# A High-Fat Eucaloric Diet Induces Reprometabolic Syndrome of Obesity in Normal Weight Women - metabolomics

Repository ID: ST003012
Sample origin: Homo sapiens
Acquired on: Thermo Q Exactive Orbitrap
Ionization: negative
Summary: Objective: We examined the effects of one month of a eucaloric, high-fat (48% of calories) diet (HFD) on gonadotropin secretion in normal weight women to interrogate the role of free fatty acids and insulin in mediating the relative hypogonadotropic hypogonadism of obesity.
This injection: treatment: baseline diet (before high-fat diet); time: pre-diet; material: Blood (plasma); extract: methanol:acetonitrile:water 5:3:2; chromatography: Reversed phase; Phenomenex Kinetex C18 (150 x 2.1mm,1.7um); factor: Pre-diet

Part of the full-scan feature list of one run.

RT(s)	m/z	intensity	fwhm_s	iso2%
42	138.986	2.9e4	4	-
42	76.957	2.7e4	10	-
42	118.950	2.6e4	9	-
42	154.918	1.8e4	4	-
42	117.003	1.7e4	9	-
43	160.061	4.9e4	9	-
43	404.967	1.2e4	4	-
44	148.988	4.8e4	6	-
44	210.921	2.0e4	12	-
44	213.880	1.4e4	4	-
44	117.045	1.3e4	2	-
45	195.905	1.7e5	16	-
45	216.853	5.9e4	11	-
45	186.973	3.9e4	6	-
45	149.046	2.2e4	3	-
45	222.976	2.1e4	11	-
45	316.890	1.7e4	7	-
45	134.959	1.5e4	11	-
45	217.003	1.4e4	15	-
45	84.950	1.2e4	7	-
45	180.965	1.5e4	13	-
45	111.044	1.2e4	39	-
45	196.902	3.4e4	9	-
45	152.970	1.7e4	10	-
45	217.854	1.6e4	9	-
46	96.976	1.1e5	5	-
46	168.910	2.4e4	10	-
46	294.831	1.8e4	7	-
46	127.977	1.2e4	19	-
47	192.911	6.0e4	16	-
47	169.908	3.2e4	41	-
47	271.941	1.6e4	39	-
47	263.104	1.3e4	3	-
47	210.901	1.2e4	14	-
47	174.986	1.5e4	5	-
47	194.981	1.3e4	9	-
48	295.028	1.2e4	6	-
48	168.077	3.8e5	13	-
48	132.922	1.3e5	15	-
48	174.946	9.0e4	26	-
